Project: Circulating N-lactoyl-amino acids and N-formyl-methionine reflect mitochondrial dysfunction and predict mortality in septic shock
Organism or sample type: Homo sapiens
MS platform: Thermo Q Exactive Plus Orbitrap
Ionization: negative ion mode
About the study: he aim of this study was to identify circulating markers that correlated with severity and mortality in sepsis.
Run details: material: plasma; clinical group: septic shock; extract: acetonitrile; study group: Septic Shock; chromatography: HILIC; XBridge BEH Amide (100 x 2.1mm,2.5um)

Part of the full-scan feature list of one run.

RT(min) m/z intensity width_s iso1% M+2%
4.15 221.082 3.7e5 7 - -
4.15 103.006 3.5e5 5 - -
4.15 218.064 2.4e5 7 - -
4.15 235.040 1.9e5 5 - -
4.15 291.089 1.8e5 7 - -
4.15 190.091 1.6e5 8 - -
4.15 103.045 1.6e5 8 - -
4.15 164.003 1.6e5 8 - -
4.15 99.020 1.4e5 91 - -
4.15 356.070 1.3e5 8 - -
4.15 303.012 1.3e5 9 - -
4.15 311.083 1.0e5 5 - -
4.17 250.073 1.7e5 12 - -
4.17 268.801 1.0e5 5 - -
4.17 119.947 9.5e4 8 - -
4.19 244.094 9.1e5 7 - -
4.19 221.006 5.4e5 7 - -
4.19 154.062 5.3e5 7 - -
4.19 282.068 3.3e5 5 - -
4.19 247.076 3.0e5 5 - -
4.19 233.103 2.7e5 7 - -
4.19 361.095 2.5e5 5 - -
4.19 189.030 2.0e5 5 - -
4.19 152.035 1.4e5 5 - -
4.19 177.016 9.6e4 6 - -
4.21 174.017 5.7e5 6 - -
4.21 167.013 5.3e5 5 - -
4.21 289.072 4.1e5 5 - -
4.21 130.081 3.6e5 6 - -
4.21 377.090 2.9e5 5 - -
4.21 173.057 2.6e5 6 - -
4.21 286.062 2.5e5 5 - -
4.21 195.054 2.3e5 5 - -
4.21 293.014 2.1e5 5 - -
4.21 130.080 1.5e5 4 - -
4.21 234.078 1.4e5 5 - -
4.21 257.819 1.1e5 7 - -
4.21 294.156 9.0e4 6 - -
4.21 240.018 8.7e4 6 - -
4.21 220.887 8.3e4 38 - -
4.21 92.975 6.1e4 50 - -
4.23 159.077 9.6e5 6 - -
4.23 99.009 6.4e5 5 - -
4.23 158.082 4.3e5 8 - -
4.23 965.894 3.8e5 5 - -
4.23 301.074 3.8e5 5 - -
4.23 186.077 3.8e5 6 - -
4.23 254.016 2.9e5 6 - -
4.23 190.072 2.6e5 7 - -
4.23 161.082 1.7e5 5 - -
4.23 553.229 1.6e5 6 - -
4.23 869.782 1.5e5 5 - -
4.23 288.966 1.3e5 5 - -
4.23 339.166 1.3e5 4 - -
4.23 871.780 1.0e5 4 - -
4.23 309.100 7.8e4 5 - -
4.23 181.072 5.0e4 8 - -
4.25 833.805 4.7e5 7 - -
4.25 269.055 4.7e5 9 13 32
4.25 212.091 4.2e5 7 - -
4.25 90.206 3.7e5 7 - -
4.25 201.802 2.8e5 18 - -
4.25 838.844 2.8e5 14 25 -
4.25 311.049 1.9e5 6 - -
4.25 835.805 1.3e5 7 - -
4.25 295.140 1.2e5 5 - -
4.25 188.093 1.1e5 6 - -
4.25 235.072 1.1e5 5 - -
4.25 90.428 9.3e4 6 - -
4.25 177.077 8.3e4 9 - -
4.25 113.061 5.9e4 15 - -
4.27 86.208 4.3e5 7 - -
4.27 91.051 4.0e5 6 - -
4.27 879.866 3.1e5 5 20 -
4.27 906.942 2.3e5 5 - -
4.27 231.068 2.2e5 7 - -
4.27 859.807 1.6e5 8 - -
4.27 233.078 1.4e5 7 - -
4.27 269.140 1.3e5 6 - -
4.27 506.113 1.0e5 5 - -
4.27 143.046 1.0e5 8 - -
4.27 857.851 9.6e4 8 - -
4.27 797.829 9.6e4 7 - -
4.27 260.078 9.1e4 6 - -
4.27 182.049 8.4e4 5 - -
4.27 302.054 7.0e4 8 - -
4.27 868.888 6.8e4 6 - -
4.27 253.072 6.7e4 6 - -
4.27 967.874 6.6e4 5 - -
4.27 166.984 6.5e4 8 - -
4.27 115.921 6.4e4 8 - -
4.27 861.807 5.1e4 8 - -
4.29 162.839 7.2e5 5 - -
4.29 160.842 5.8e5 5 - -
4.29 103.015 3.0e5 6 - -
4.29 164.836 2.5e5 8 - -
4.29 304.123 2.3e5 8 - -
4.29 119.077 1.1e5 12 - -
4.29 86.207 9.1e4 8 - -
4.29 255.822 8.6e4 9 - -
4.29 86.320 7.2e4 7 - -
4.29 230.072 7.1e4 9 - -
4.29 435.089 5.9e4 6 - -
4.31 580.112 5.4e5 11 17 8
4.31 837.845 3.3e5 8 - -
4.31 294.113 3.1e5 8 25 -
4.31 121.039 2.8e5 13 - -
4.31 119.030 2.5e5 5 - -
4.31 253.108 1.6e5 7 - -
4.31 183.011 1.3e5 9 - -
4.31 400.089 1.1e5 7 - -
4.31 201.088 1.0e5 5 - -
4.31 119.029 8.9e4 10 - -
4.31 271.155 8.6e4 7 - -
4.31 417.213 6.4e4 8 - -
4.31 279.039 5.9e4 9 - -
4.31 895.890 5.5e4 7 - -
4.31 326.074 5.5e4 5 - -
4.33 153.031 8.5e5 8 6 -
4.33 327.024 2.8e5 9 - -
4.33 244.060 1.5e5 7 - -
4.33 394.029 1.4e5 8 - -
4.33 251.114 1.2e5 5 - -
4.33 271.130 8.4e4 5 - -
4.33 329.021 8.1e4 8 - -
4.33 98.007 7.9e4 6 - -
4.33 183.041 6.7e4 10 - -
4.33 372.076 5.8e4 5 - -
4.33 158.939 5.0e4 14 - -
4.33 183.023 5.0e4 6 - -
4.35 200.104 4.9e5 11 12 -
4.35 350.039 4.9e5 8 14 11
4.35 212.002 4.8e5 7 9 -
4.35 527.213 4.8e5 7 26 -
4.35 168.012 2.5e5 7 - -
4.35 427.085 1.8e5 8 - -
4.35 410.060 1.8e5 7 - -
4.35 412.039 1.7e5 8 - -
4.35 96.021 1.5e5 11 - -
4.35 97.005 1.4e5 11 - -
4.35 487.132 1.3e5 8 - -
4.35 312.109 1.0e5 5 - -
4.35 368.049 8.7e4 6 - -
4.35 265.044 8.7e4 8 - -
4.35 325.066 7.7e4 8 - -
4.35 231.018 6.9e4 6 - -
4.35 916.864 5.6e4 6 - -
4.35 454.050 5.1e4 5 - -
4.37 146.046 5.6e5 6 - -
4.37 254.080 4.0e5 5 - -
4.37 140.010 3.8e5 11 - -
4.37 139.026 2.2e5 11 - -
4.37 280.059 2.0e5 5 - -
4.37 301.021 1.8e5 10 - -
4.37 256.077 1.4e5 5 - -
4.37 343.104 1.3e5 6 - -
4.37 207.087 1.3e5 6 - -
4.37 184.013 1.2e5 11 - -
4.37 231.099 1.0e5 6 - -
4.37 384.080 1.0e5 6 - -
4.37 415.198 9.5e4 6 - -
4.37 226.072 8.2e4 5 - -
4.37 430.005 7.9e4 8 - -
4.37 303.019 6.6e4 10 - -
4.37 403.151 5.3e4 7 - -
4.37 239.025 4.8e4 7 - -
4.37 170.082 4.7e4 6 - -
4.39 247.063 9.6e5 6 7 -
4.39 154.062 6.6e5 7 - -
4.39 261.029 6.1e5 6 - -
4.39 432.115 6.1e5 7 19 -
4.39 220.063 5.8e5 7 - -
4.39 147.066 3.8e5 20 - -
4.39 217.053 3.7e5 7 - -
4.39 165.005 2.8e5 11 - -
4.39 277.074 2.4e5 6 - -
4.39 246.067 2.2e5 6 - -
4.39 300.039 1.6e5 6 - -
4.39 219.066 1.5e5 7 - -
4.39 306.058 1.5e5 10 - -
4.39 318.997 1.4e5 6 - -
4.39 223.009 1.4e5 10 - -
4.39 299.035 1.2e5 6 - -
4.39 303.029 1.0e5 5 - -
4.39 203.093 8.0e4 13 - -
4.39 318.102 7.9e4 7 - -
4.39 389.021 6.9e4 5 - -
4.39 269.036 6.5e4 6 - -
4.39 197.057 5.8e4 5 - -
4.39 127.040 5.6e4 18 - -
4.39 140.035 5.6e4 32 - -
4.39 227.044 5.2e4 7 - -
4.39 363.105 4.8e4 7 - -
4.39 134.897 4.6e4 7 - -
4.41 216.088 8.7e5 6 8 -
4.41 280.071 4.4e5 7 11 33
4.41 176.994 1.9e5 6 - -
4.41 240.975 1.9e5 8 - -
4.41 124.002 1.8e5 44 - -
4.41 144.030 1.7e5 7 - -
